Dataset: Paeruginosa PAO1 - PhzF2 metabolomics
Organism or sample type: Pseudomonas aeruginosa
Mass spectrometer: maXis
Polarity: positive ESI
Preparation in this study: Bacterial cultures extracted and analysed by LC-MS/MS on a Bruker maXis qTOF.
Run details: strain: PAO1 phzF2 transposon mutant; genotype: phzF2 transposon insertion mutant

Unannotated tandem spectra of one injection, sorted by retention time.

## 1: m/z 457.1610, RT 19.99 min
* 457.1609|100
* 446.3755|5
* 440.1471|4
* 439.7549|6
* 383.1195|10
* 366.1166|5
* 365.1196|11
* 344.0006|5
* 343.1193|4
* 341.1064|4
* 339.1355|9
* 335.2637|4
* 326.1036|4
* 320.1457|6
* 306.1558|5
* 299.9495|6
* 280.0948|4
* 259.1139|5
* 207.0476|5
* 201.1191|5
* 187.1397|5
* 98.0998|5

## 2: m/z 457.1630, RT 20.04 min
* 457.1630|100
* 450.9588|6
* 409.2093|8
* 366.1064|10
* 365.1253|6
* 365.0923|9
* 339.1350|14
* 319.1060|6
* 318.0514|8
* 317.7357|7
* 308.1185|7
* 270.0732|7
* 266.0375|8
* 197.1180|7
* 177.0830|6
* 172.1225|7
* 170.0511|6
* 158.9681|9
* 142.0391|10
* 128.0521|8
* 115.0502|6
* 110.0923|9

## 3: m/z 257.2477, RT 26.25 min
* 217.1322|4
* 216.9270|5
* 214.1134|8
* 200.1045|9
* 190.0875|4
* 186.0922|41
* 185.0779|8
* 184.0740|6
* 175.0649|14
* 173.0850|5
* 172.9748|10
* 172.0738|31
* 170.1019|4
* 162.0530|13
* 159.0680|100
* 148.1184|4
* 144.0426|11
* 130.0628|7
* 121.1007|4
* 116.1112|4
* 97.0620|4
* 95.0828|4

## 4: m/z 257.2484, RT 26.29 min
* 214.1230|4
* 200.1061|7
* 196.1139|3
* 188.0730|3
* 186.0910|41
* 185.0852|3
* 176.0732|3
* 175.0618|4
* 173.0834|3
* 172.0759|34
* 162.0549|29
* 160.0723|4
* 159.0675|100
* 158.0598|18
* 144.0435|11
* 141.9799|3
* 130.0643|7
* 120.0446|4
* 118.0614|4
* 105.0437|3
* 93.0587|3
* 89.0440|3

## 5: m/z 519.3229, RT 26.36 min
* 485.9259|7
* 448.3439|5
* 405.0952|5
* 403.1155|5
* 393.8267|5
* 381.2513|5
* 341.2271|8
* 323.2173|6
* 299.1501|6
* 293.2336|7
* 262.8544|6
* 262.1751|12
* 261.1689|33
* 260.8488|6
* 260.1640|100
* 250.1768|6
* 227.0699|6
* 196.0333|8
* 162.0484|7
* 158.9734|8
* 158.0616|6
* 48.0217|8

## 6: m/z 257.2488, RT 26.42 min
* 232.1670|5
* 230.1253|5
* 214.1315|9
* 200.1069|5
* 186.0890|30
* 175.0624|11
* 174.0486|5
* 172.0751|17
* 162.0562|30
* 159.0676|100
* 158.0614|17
* 147.0641|5
* 144.0877|5
* 144.0450|21
* 131.0886|6
* 130.0659|7
* 121.0258|5
* 120.0424|9
* 113.9685|5
* 97.9673|4
* 92.0518|5
* 54.9090|5

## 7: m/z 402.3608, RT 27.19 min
* 288.0547|8
* 286.3217|5
* 285.2757|11
* 284.2641|25
* 283.2626|100
* 283.2062|4
* 267.0937|6
* 247.9071|6
* 238.0214|5
* 211.1525|7
* 173.9915|6
* 161.1001|5
* 158.9584|4
* 149.1273|7
* 125.0979|5

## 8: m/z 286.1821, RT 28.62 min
* 286.1792|35
* 255.1634|12
* 240.1362|28
* 226.1230|25
* 212.1049|35
* 200.1057|13
* 199.0976|26
* 198.0913|100
* 186.0914|13
* 185.0828|32
* 184.0740|41
* 183.0689|24
* 182.0985|12
* 172.0776|37
* 171.0710|12
* 160.0744|19
* 159.0676|33
* 158.0597|23
* 156.0796|15
* 146.0574|16
* 145.0524|14
* 132.0449|12

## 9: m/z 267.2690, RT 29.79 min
* 212.1049|4
* 200.1042|3
* 199.1058|2
* 198.0910|11
* 186.0881|18
* 185.0829|50
* 184.8939|2
* 184.0747|100
* 173.0818|5
* 172.0753|18
* 170.9865|3
* 170.0560|2
* 168.0799|11
* 160.0732|4
* 159.0670|42
* 158.0960|2
* 158.0633|2
* 146.0572|2
* 127.0878|2
* 127.0542|2
* 117.0623|2
* 94.0783|2

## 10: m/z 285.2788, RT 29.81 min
* 270.1841|6
* 256.1725|3
* 242.1511|3
* 228.1355|7
* 214.1160|7
* 212.1135|2
* 202.0970|2
* 200.1085|4
* 199.1010|2
* 198.0939|3
* 186.0903|18
* 175.0621|5
* 173.0825|6
* 172.0761|16
* 162.0541|29
* 160.0695|8
* 159.0665|100
* 158.0580|8
* 146.0539|3
* 144.0457|8
* 130.0628|7
* 120.0432|3

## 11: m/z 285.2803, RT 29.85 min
* 270.1848|7
* 242.1561|3
* 228.1408|4
* 214.1261|5
* 198.0940|6
* 188.0766|3
* 186.0909|29
* 184.0790|3
* 183.0628|2
* 176.0727|4
* 175.0635|12
* 173.0840|13
* 172.0745|34
* 162.0551|26
* 160.0733|4
* 159.0672|100
* 158.0605|6
* 144.0445|9
* 130.0655|8
* 120.0867|2
* 120.0463|4
* 116.0512|3

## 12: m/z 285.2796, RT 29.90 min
* 270.1885|5
* 260.1967|5
* 256.1785|6
* 242.1562|5
* 228.1251|6
* 226.2132|5
* 213.1082|5
* 213.0094|6
* 200.1039|5
* 186.0910|34
* 178.9465|5
* 175.0626|5
* 172.0731|31
* 162.0540|19
* 159.0675|100
* 158.7977|6
* 145.0496|9
* 144.0461|9
* 130.0569|6
* 116.0511|5
* 113.0532|6
* 92.0673|6

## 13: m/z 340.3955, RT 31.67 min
* 340.3918|100
* 258.2663|7
* 257.2687|8
* 256.2525|16
* 240.2341|7
* 193.0233|8
* 172.9648|8
* 167.0687|10
* 161.0981|7
* 149.0986|7
* 149.0306|12
* 141.0693|5
* 102.0924|9

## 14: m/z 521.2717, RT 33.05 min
* 402.9401|6
* 385.2672|6
* 381.1779|8
* 380.1748|8
* 379.1742|100
* 379.1259|7
* 353.1519|9
* 352.1374|6
* 351.1406|45
* 339.2940|6
* 320.1382|6
* 313.2768|8
* 285.9516|7
* 275.1323|6
* 260.7944|6
* 233.1250|11
* 233.1015|8
* 135.0061|6
* 104.9918|9

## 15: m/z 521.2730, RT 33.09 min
* 475.2200|6
* 381.1685|6
* 380.1748|39
* 379.1722|100
* 370.7745|7
* 353.1382|6
* 352.1528|19
* 351.1409|78
* 339.3120|7
* 275.1266|7
* 245.1429|8
* 236.1806|7
* 234.1244|7
* 216.1106|7
* 215.0953|6
* 205.0830|6
* 187.0694|10
* 149.0474|7
* 149.0214|8
* 147.0720|7
* 135.0040|6
* 104.9927|10

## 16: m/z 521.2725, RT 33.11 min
* 519.2794|8
* 408.4341|5
* 383.1694|7
* 381.1754|10
* 380.1765|12
* 379.1708|79
* 353.1489|6
* 352.1419|23
* 351.6848|6
* 351.1398|100
* 350.9911|6
* 350.2982|7
* 326.0209|6
* 317.2156|8
* 246.2842|7
* 233.1180|14
* 205.0809|10
* 187.0553|6
* 181.0261|6
* 149.0181|7
* 133.0784|8
* 104.9925|11

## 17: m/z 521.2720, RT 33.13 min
* 519.4739|4
* 504.3502|4
* 488.8382|4
* 421.2461|4
* 385.1802|5
* 381.1817|11
* 380.1760|7
* 379.1715|54
* 353.1463|7
* 352.1461|14
* 351.2667|4
* 351.1395|100
* 317.2153|4
* 287.1067|4
* 281.0542|4
* 277.1853|4
* 251.0053|4
* 233.1160|5
* 205.0815|11
* 183.0956|4
* 115.0547|5
* 104.9917|9

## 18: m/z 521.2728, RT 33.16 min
* 381.1977|4
* 380.1788|10
* 379.2348|4
* 379.1640|42
* 375.2047|4
* 353.1478|7
* 352.1455|18
* 351.1426|100
* 350.8944|7
* 339.2827|6
* 333.1288|5
* 317.2160|4
* 258.1061|5
* 247.1062|7
* 233.1196|6
* 206.0832|7
* 205.0805|25
* 191.1839|5
* 187.0686|5
* 149.0200|5
* 104.9932|10
* 104.1102|5

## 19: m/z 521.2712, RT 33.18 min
* 521.2727|8
* 380.1686|7
* 379.2263|4
* 379.1712|19
* 353.1441|6
* 352.1440|16
* 351.3411|4
* 351.1400|100
* 331.1992|3
* 327.9558|4
* 315.0856|3
* 247.0869|4
* 238.3006|4
* 234.1183|4
* 233.1089|4
* 215.1082|4
* 205.0802|4
* 188.0740|4
* 187.0885|4
* 162.9461|4
* 149.0149|10
* 104.9945|5

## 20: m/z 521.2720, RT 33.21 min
* 501.1193|7
* 380.1711|7
* 379.1739|17
* 359.0944|5
* 353.1414|9
* 352.1381|13
* 351.1392|100
* 339.2924|6
* 251.1213|7
* 246.0368|5
* 233.1170|5
* 215.1078|6
* 213.0585|6
* 206.0803|7
* 205.0869|12
* 187.0783|4
* 184.0746|18
* 167.9819|7
* 167.0627|7
* 157.0824|6
* 149.0126|5
* 104.9926|13

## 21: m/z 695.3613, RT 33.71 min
* 695.3635|61
* 693.4797|5
* 658.0160|6
* 528.2319|5
* 527.2444|11
* 526.2381|29
* 525.4634|5
* 525.2281|100
* 507.3979|6
* 424.8433|5
* 395.3449|6
* 385.3378|6
* 379.1825|5
* 377.3116|5
* 367.2584|6
* 336.2077|7
* 331.0585|6
* 324.9083|5
* 320.9078|5
* 251.0486|5
* 233.1147|6
* 216.9273|5

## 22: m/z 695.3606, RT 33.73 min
* 695.3569|32
* 549.2985|4
* 539.2617|3
* 528.2339|4
* 527.2473|9
* 526.2324|24
* 525.2310|100
* 483.4216|3
* 385.2208|5
* 379.1655|5
* 349.0670|3
* 343.1488|3
* 313.2737|4
* 305.1298|3
* 288.9303|4
* 251.0529|3
* 233.1118|4
* 226.9492|3
* 200.9583|3
* 158.9612|3
* 134.1086|4
* 129.0518|3

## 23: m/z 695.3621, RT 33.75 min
* 695.3618|63
* 637.8309|4
* 637.5947|4
* 583.2728|4
* 543.2460|6
* 527.2396|12
* 526.2312|35
* 525.7411|4
* 525.6134|4
* 525.2296|100
* 525.1620|6
* 385.2398|4
* 385.2125|4
* 347.1697|4
* 343.2220|4
* 285.2321|3
* 283.1292|3
* 251.0465|12
* 215.1039|9
* 176.9695|4
* 115.0867|5
* 111.1198|4

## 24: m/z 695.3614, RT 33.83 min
* 695.3615|37
* 528.2507|3
* 527.2391|6
* 526.2362|25
* 525.2319|100
* 525.0505|3
* 522.9809|3
* 511.4167|2
* 441.2412|3
* 386.2312|3
* 385.2448|3
* 379.1812|3
* 343.1045|3
* 314.0804|3
* 252.0657|3
* 251.0486|4
* 234.1182|3
* 233.1057|3
* 177.0173|4
* 161.0220|2
* 131.0061|3
* 97.0660|3

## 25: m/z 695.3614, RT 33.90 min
* 695.3611|40
* 528.2491|4
* 527.2246|3
* 527.0922|2
* 526.2352|29
* 525.8688|3
* 525.2299|100
* 524.3962|3
* 524.0475|3
* 469.3438|3
* 383.2586|3
* 378.8121|3
* 334.3641|3
* 313.2661|3
* 306.2215|3
* 305.8943|3
* 299.1124|3
* 295.1002|2
* 259.1743|3
* 235.1663|3
* 226.9501|3
* 215.1083|2

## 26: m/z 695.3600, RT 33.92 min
* 695.3646|62
* 583.2742|5
* 528.2348|7
* 527.2425|7
* 526.2307|32
* 526.0515|6
* 525.2308|100
* 398.1899|5
* 379.1607|5
* 377.8834|5
* 371.1841|6
* 346.9845|6
* 294.9465|5
* 288.9138|5
* 251.0490|12
* 235.2060|6
* 234.1150|6
* 230.9266|6
* 215.0996|5
* 201.0991|5
* 177.0199|5
* 158.9610|5

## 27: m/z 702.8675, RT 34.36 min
* 468.8138|12
* 430.9202|8
* 429.0866|12
* 371.1074|9
* 362.9315|14
* 357.0737|10
* 356.0594|8
* 355.0883|9
* 343.0341|8
* 341.0198|10
* 325.2846|9
* 321.9562|8
* 297.0858|16
* 294.9368|18
* 282.0323|10
* 277.2052|9
* 269.0090|12
* 227.0221|9
* 226.9523|100
* 208.9353|10
* 194.9930|9
* 158.9633|23

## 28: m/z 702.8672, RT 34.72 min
* 433.2541|9
* 430.9041|9
* 429.0980|8
* 371.1003|14
* 362.9321|22
* 359.0431|11
* 356.0562|9
* 355.0634|7
* 342.1949|9
* 341.0256|8
* 294.9426|27
* 293.2410|9
* 285.0007|7
* 239.2049|7
* 232.1226|10
* 227.9466|9
* 226.9503|100
* 223.0679|8
* 221.0934|9
* 174.9351|8
* 158.9632|22
* 59.9647|8

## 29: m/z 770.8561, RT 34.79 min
* 577.5111|11
* 570.1956|9
* 533.2881|8
* 505.1526|8
* 502.8703|10
* 433.2431|9
* 430.9121|18
* 366.1284|9
* 362.9284|45
* 333.9511|8
* 295.9464|12
* 294.9408|38
* 228.9577|9
* 227.9624|10
* 227.2030|12
* 226.9534|100
* 195.0021|10
* 163.1197|11
* 159.9742|12
* 158.9655|24
* 146.9520|11
* 90.9830|10

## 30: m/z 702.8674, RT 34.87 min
* 565.4918|9
* 431.0876|10
* 430.1092|17
* 429.0989|11
* 371.1142|9
* 362.9360|19
* 360.0423|12
* 358.0755|10
* 356.0642|14
* 355.0678|33
* 339.1771|11
* 305.2171|8
* 305.1337|8
* 299.0411|8
* 294.9390|39
* 288.9375|11
* 285.0045|9
* 264.2862|10
* 227.9469|10
* 226.9540|100
* 172.9596|10
* 158.9637|28

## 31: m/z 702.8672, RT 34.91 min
* 561.4912|11
* 430.9031|12
* 430.0949|21
* 429.1851|14
* 376.2346|11
* 372.1069|10
* 362.9267|37
* 360.9571|10
* 355.0643|19
* 343.0201|12
* 341.0075|18
* 295.9422|12
* 294.9365|55
* 294.0765|14
* 288.9372|12
* 285.0680|12
* 239.0851|10
* 227.9477|12
* 226.9517|100
* 184.0660|9
* 158.9644|39
* 149.0475|10

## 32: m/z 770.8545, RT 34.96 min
* 578.5355|9
* 566.8950|13
* 566.8253|9
* 498.8877|9
* 453.3628|10
* 433.0922|10
* 420.8707|11
* 363.9403|10
* 362.9303|30
* 296.9865|12
* 294.9406|32
* 284.9198|10
* 226.9491|100
* 218.1508|12
* 212.0903|9
* 208.9929|10
* 200.9582|11
* 198.1646|9
* 196.0084|14
* 195.0119|20
* 192.0043|14
* 158.9640|25

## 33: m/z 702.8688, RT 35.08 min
* 700.3877|9
* 654.8318|10
* 517.3919|9
* 504.2267|10
* 430.9086|21
* 367.0992|11
* 362.9305|10
* 362.2628|10
* 359.0513|10
* 357.0804|11
* 355.0721|27
* 320.8765|12
* 312.8378|10
* 296.8982|9
* 294.9399|26
* 287.0199|12
* 269.0555|12
* 249.1970|10
* 227.9577|12
* 226.9506|100
* 223.0743|10
* 158.9612|21

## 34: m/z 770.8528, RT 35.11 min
* 671.5318|8
* 637.5400|7
* 634.3492|9
* 631.8813|8
* 625.8497|10
* 566.8983|9
* 430.9159|22
* 366.1422|10
* 363.9340|8
* 362.9242|36
* 355.0544|8
* 318.8156|9
* 297.0106|8
* 294.9399|31
* 292.9173|10
* 230.0086|7
* 226.9532|100
* 217.9276|10
* 209.0073|8
* 205.0827|7
* 195.0020|15
* 158.9636|22

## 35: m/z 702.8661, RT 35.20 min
* 700.3826|9
* 448.1205|8
* 432.0943|9
* 430.9248|17
* 430.0797|9
* 407.2642|8
* 365.1371|8
* 362.9367|9
* 362.8484|11
* 361.0052|10
* 356.0628|8
* 341.0261|9
* 315.1102|9
* 298.9195|11
* 298.0705|8
* 295.9516|11
* 294.9380|39
* 270.9373|10
* 228.9503|8
* 227.9618|10
* 226.9519|100
* 158.9677|19

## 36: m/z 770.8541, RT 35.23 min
* 702.8743|7
* 632.2274|7
* 607.9340|8
* 566.8965|14
* 521.1815|9
* 498.9048|16
* 472.9117|9
* 437.1891|7
* 435.0950|8
* 431.8951|9
* 430.9199|25
* 400.8988|7
* 375.2590|10
* 365.9485|7
* 362.9272|20
* 296.1134|7
* 294.9379|36
* 289.1978|7
* 226.9527|100
* 196.0116|10
* 195.0075|23
* 158.9667|24

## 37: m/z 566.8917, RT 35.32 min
* 563.9452|7
* 501.3888|8
* 475.2941|8
* 467.1577|9
* 422.1906|8
* 421.2019|8
* 412.2066|7
* 399.2195|10
* 362.9252|11
* 327.3481|12
* 297.0007|8
* 296.9424|8
* 294.9447|9
* 227.9514|11
* 226.9509|100
* 193.0508|8
* 158.9632|61
* 133.0923|10
* 129.0993|7
* 129.0564|8
* 125.1316|9
* 90.9789|7

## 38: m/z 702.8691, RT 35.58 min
* 568.8734|7
* 431.9255|7
* 430.9337|8
* 429.0911|13
* 402.3295|7
* 388.8487|6
* 371.1125|9
* 362.9740|8
* 362.9305|26
* 320.9505|7
* 312.9496|7
* 297.0826|8
* 295.9538|7
* 294.9372|23
* 266.2686|7
* 264.8778|7
* 247.0121|8
* 227.2003|13
* 226.9527|100
* 205.0883|8
* 158.9640|25
* 141.1588|6

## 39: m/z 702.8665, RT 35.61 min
* 569.4763|7
* 566.9013|7
* 550.2289|9
* 521.1762|9
* 445.1110|8
* 415.0668|9
* 362.9326|17
* 355.0621|13
* 311.9088|8
* 299.0592|7
* 297.0827|7
* 294.9370|30
* 242.9269|8
* 227.9501|19
* 226.9518|100
* 225.0601|7
* 178.1202|7
* 159.9685|8
* 159.0966|7
* 158.9648|14
* 129.9845|8
* 90.9826|10

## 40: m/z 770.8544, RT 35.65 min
* 572.8530|6
* 566.9058|8
* 498.9953|7
* 498.8975|8
* 438.1548|6
* 430.9229|14
* 369.2098|9
* 364.9458|8
* 363.9343|6
* 362.9349|30
* 354.3280|10
* 301.1294|7
* 294.9377|51
* 228.9625|9
* 227.9597|7
* 226.9509|100
* 197.8990|9
* 195.0032|8
* 184.0691|7
* 164.0089|8
* 158.9637|29
* 128.9548|8

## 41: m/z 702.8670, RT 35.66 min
* 498.9048|8
* 431.9387|6
* 430.9185|11
* 365.1992|6
* 362.9291|19
* 355.0728|8
* 320.8905|8
* 294.9394|29
* 235.1181|7
* 230.1780|7
* 228.9391|6
* 226.9541|100
* 225.0634|6
* 197.0407|7
* 195.0018|6
* 181.0933|8
* 178.1151|7
* 162.0235|8
* 159.9688|6
* 158.9641|39
* 126.0681|6
* 108.0918|10

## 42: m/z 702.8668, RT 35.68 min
* 521.4263|9
* 431.0955|9
* 430.9134|19
* 429.2304|9
* 405.3206|9
* 362.9272|30
* 360.0234|9
* 355.0885|9
* 347.8195|10
* 297.0796|9
* 295.9354|10
* 294.9375|31
* 281.0615|12
* 281.0315|9
* 242.9375|10
* 227.9536|9
* 226.9531|100
* 158.9637|31
* 133.0890|8
* 122.0002|9
* 103.0352|10
* 90.9770|9

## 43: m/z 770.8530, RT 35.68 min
* 707.4493|11
* 577.5383|10
* 576.4965|10
* 513.2816|11
* 500.9792|9
* 500.9035|8
* 499.9066|10
* 498.9285|9
* 498.8885|9
* 430.9278|13
* 430.2161|10
* 362.9243|49
* 341.3419|11
* 297.0042|10
* 294.9420|43
* 285.1185|9
* 270.9775|8
* 228.9511|12
* 227.0076|9
* 226.9507|100
* 195.0063|17
* 158.9636|48

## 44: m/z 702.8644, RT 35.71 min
* 700.3917|9
* 567.3564|9
* 430.9187|14
* 430.0837|11
* 429.0941|8
* 365.1570|8
* 362.9265|11
* 356.0873|10
* 355.0545|8
* 326.0857|8
* 295.9420|10
* 294.9413|21
* 227.9590|9
* 226.9520|100
* 221.0845|9
* 207.9991|9
* 200.9583|8
* 184.0797|8
* 158.9658|52
* 133.0899|9
* 120.9914|9
* 105.0971|10

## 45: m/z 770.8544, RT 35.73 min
* 634.8861|8
* 498.8724|8
* 437.1930|8
* 432.9272|8
* 430.9234|7
* 367.1406|8
* 362.9297|39
* 294.9447|29
* 288.1464|8
* 264.2794|9
* 227.9588|13
* 227.2024|9
* 226.9511|100
* 197.0043|7
* 195.9948|7
* 195.0067|14
* 184.0906|10
* 169.2071|8
* 158.9628|13
* 145.0908|8
* 95.0888|8
* 90.9789|7

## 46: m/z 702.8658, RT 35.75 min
* 604.3340|11
* 570.3083|8
* 498.9253|8
* 498.8921|7
* 431.9322|14
* 430.9138|9
* 371.1198|8
* 362.9314|13
* 361.1916|8
* 355.0592|13
* 328.9051|7
* 294.9385|31
* 281.0549|10
* 277.2125|7
* 228.9577|8
* 227.9514|10
* 226.9538|100
* 225.8730|7
* 158.9643|15
* 133.1038|8
* 117.0933|7
* 90.9784|16

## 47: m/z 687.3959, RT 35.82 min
* 687.3942|100
* 541.3417|16
* 517.2712|9
* 504.2611|8
* 503.2566|20
* 481.2497|9
* 424.0685|8
* 420.7483|10
* 396.2732|26
* 395.2743|28
* 359.0240|9
* 357.1865|8
* 355.0542|9
* 333.1150|9
* 316.1125|8
* 315.1058|22
* 313.2664|10
* 265.9539|8
* 184.0742|10
* 168.1450|10
* 145.0523|9
* 128.9500|8

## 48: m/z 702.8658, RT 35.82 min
* 569.3337|5
* 564.5021|6
* 563.5335|5
* 430.9214|20
* 421.2400|5
* 369.3123|6
* 365.1339|5
* 363.9318|5
* 362.9265|18
* 355.0773|12
* 295.9520|5
* 294.9438|24
* 281.0510|7
* 278.3361|6
* 264.2597|6
* 239.0928|8
* 227.9577|11
* 226.9519|100
* 177.1126|6
* 158.9632|18
* 147.0719|7
* 90.9763|7

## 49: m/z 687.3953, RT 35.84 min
* 687.3959|100
* 643.8185|8
* 542.3701|8
* 541.3244|18
* 518.2742|8
* 517.2448|8
* 504.2714|8
* 503.2473|18
* 485.2377|10
* 396.2738|10
* 395.2797|35
* 371.2108|10
* 370.9080|10
* 317.1089|11
* 316.1149|8
* 315.1074|37
* 298.9162|8
* 294.9361|10
* 270.9768|9
* 256.9626|8
* 230.9325|13
* 226.9522|10

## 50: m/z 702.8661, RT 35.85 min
* 498.8943|12
* 430.9066|10
* 430.0881|8
* 429.0974|8
* 421.2581|11
* 367.8911|8
* 366.9072|8
* 365.1183|10
* 362.9263|17
* 360.0270|8
* 358.0479|8
* 356.0705|9
* 300.0730|8
* 297.0854|9
* 295.0933|9
* 294.9434|24
* 245.0428|7
* 226.9534|100
* 186.0876|13
* 158.9632|22
* 151.0356|9
* 107.0845|8

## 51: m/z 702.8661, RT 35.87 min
* 699.3702|6
* 635.4470|7
* 634.9256|6
* 569.3101|6
* 503.2387|6
* 499.0701|6
* 430.9084|12
* 373.1034|6
* 373.0573|6
* 371.1001|7
* 363.9275|6
* 362.9317|10
* 356.0710|7
* 315.1002|7
* 297.0748|6
* 294.9382|27
* 227.9568|10
* 226.9519|100
* 201.1416|7
* 185.0093|9
* 158.9644|25
* 149.0473|8

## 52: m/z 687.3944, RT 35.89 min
* 687.3962|100
* 628.5951|6
* 541.3338|11
* 519.2704|7
* 517.2579|10
* 495.3969|6
* 396.2682|7
* 395.2790|41
* 366.1460|5
* 333.1014|5
* 315.1098|10
* 311.2661|5
* 294.9468|6
* 291.2207|6
* 242.9313|6
* 226.9579|7
* 211.1297|7
* 158.9653|7
* 145.0571|5
* 131.0733|7
* 129.0563|7
* 123.1101|6

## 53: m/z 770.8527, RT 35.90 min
* 709.4182|8
* 578.5468|8
* 577.4993|9
* 498.9100|20
* 471.2556|7
* 452.2455|7
* 431.9215|11
* 430.9153|23
* 425.2945|9
* 363.9376|8
* 362.9318|31
* 362.8908|8
* 300.9633|8
* 295.3467|7
* 294.9426|49
* 227.9547|7
* 226.9521|100
* 195.0074|10
* 177.1232|8
* 159.9559|8
* 158.9585|8
* 90.9807|7

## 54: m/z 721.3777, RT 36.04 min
* 721.3760|42
* 527.2429|10
* 526.2292|17
* 525.2304|100
* 505.0935|9
* 494.9595|9
* 451.1638|7
* 435.2944|8
* 430.9099|6
* 336.9237|6
* 315.1785|7
* 310.9929|8
* 310.0008|6
* 291.2280|8
* 251.0469|6
* 246.9345|7
* 243.9486|7
* 242.9057|7
* 233.1152|8
* 226.9536|6
* 177.1109|7
* 158.9614|8

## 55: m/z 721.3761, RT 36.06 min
* 721.3841|40
* 719.5321|5
* 543.2834|5
* 528.2350|6
* 527.2258|13
* 526.2327|22
* 525.2274|100
* 472.9022|5
* 406.9597|6
* 317.9174|5
* 315.1954|10
* 291.2240|6
* 270.9901|6
* 233.1083|5
* 226.9479|4
* 215.1055|6
* 184.0714|7
* 174.9376|5
* 158.9585|5
* 135.0062|5
* 131.0641|6
* 117.0931|6

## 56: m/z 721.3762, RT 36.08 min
* 721.3755|64
* 606.5499|5
* 526.2289|38
* 525.7637|5
* 525.2275|100
* 415.2892|5
* 411.2368|8
* 407.8147|6
* 379.1683|5
* 378.8972|5
* 294.9441|5
* 251.1313|4
* 251.0535|13
* 243.9292|6
* 241.1191|6
* 226.9593|6
* 215.0995|7
* 193.1305|6
* 175.1006|5
* 157.1201|5
* 133.0828|5
* 115.0802|7

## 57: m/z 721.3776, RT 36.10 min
* 721.3815|47
* 583.3152|5
* 578.5233|5
* 543.2531|5
* 528.2310|5
* 527.2418|7
* 526.2268|21
* 525.2301|100
* 499.2171|5
* 451.2521|6
* 379.1754|4
* 343.2152|5
* 317.2017|5
* 313.2794|6
* 312.0144|5
* 311.9406|5
* 291.2379|5
* 251.0459|6
* 247.2126|5
* 207.0506|4
* 174.9352|5
* 131.0643|5

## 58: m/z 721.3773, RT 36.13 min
* 721.3695|37
* 543.2410|5
* 527.2289|5
* 526.2230|25
* 525.2301|100
* 411.2625|6
* 400.0463|5
* 380.1754|8
* 365.1454|6
* 337.1751|5
* 335.2526|6
* 317.1979|5
* 294.9433|9
* 278.2930|7
* 265.9669|5
* 233.1111|6
* 226.9546|14
* 221.1317|5
* 174.9456|6
* 158.9661|5
* 135.0026|5
* 124.1231|5

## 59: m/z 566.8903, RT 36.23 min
* 565.3396|7
* 565.2403|7
* 564.3183|14
* 553.3042|7
* 366.1120|7
* 349.1674|7
* 347.2073|7
* 337.1461|8
* 294.9405|13
* 279.1335|8
* 235.1087|7
* 227.9556|7
* 227.1983|15
* 226.9516|100
* 200.9612|8
* 193.0590|9
* 180.9673|8
* 160.9742|9
* 159.9661|9
* 158.9643|47
* 157.9870|6
* 87.0711|9

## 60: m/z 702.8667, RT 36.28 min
* 699.3923|14
* 568.2428|10
* 521.4216|8
* 500.8629|8
* 435.2191|8
* 430.9119|6
* 407.2804|18
* 364.9472|6
* 362.9299|23
* 357.0754|6
* 341.0146|6
* 317.1023|7
* 315.0897|7
* 299.0786|7
* 294.9359|22
* 286.2312|7
* 227.9525|10
* 226.9514|100
* 211.1268|7
* 200.1666|7
* 158.9641|22
* 47.9639|7

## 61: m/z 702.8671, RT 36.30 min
* 700.3908|9
* 699.3902|12
* 669.4653|6
* 669.4293|7
* 563.2969|7
* 447.1148|7
* 432.9078|12
* 430.9142|16
* 425.2406|7
* 380.9252|8
* 362.9265|33
* 359.0689|7
* 340.9920|6
* 320.8611|7
* 295.9415|6
* 294.9415|24
* 228.9565|7
* 228.1956|7
* 226.9513|100
* 178.9946|6
* 158.9643|39
* 90.9749|7

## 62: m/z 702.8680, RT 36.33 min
* 700.4487|7
* 699.4033|8
* 656.3019|9
* 645.2433|9
* 636.1087|8
* 498.9095|10
* 430.9114|13
* 407.2625|11
* 370.2112|7
* 362.9300|18
* 355.0720|12
* 295.9485|9
* 295.2063|8
* 294.9391|29
* 279.0999|8
* 227.9578|16
* 226.9524|100
* 212.1221|8
* 161.1103|8
* 158.9641|23
* 146.9971|7
* 90.9768|8

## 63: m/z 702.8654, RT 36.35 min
* 699.4231|9
* 603.5364|8
* 554.3106|8
* 544.2394|8
* 506.3230|8
* 498.9053|12
* 431.0703|8
* 429.0940|9
* 372.1127|9
* 364.9213|9
* 363.9429|10
* 362.9244|23
* 355.0660|8
* 294.9384|42
* 294.8683|7
* 286.2211|9
* 281.0479|8
* 227.9540|16
* 226.9517|100
* 214.0274|9
* 158.9652|40
* 137.1087|10
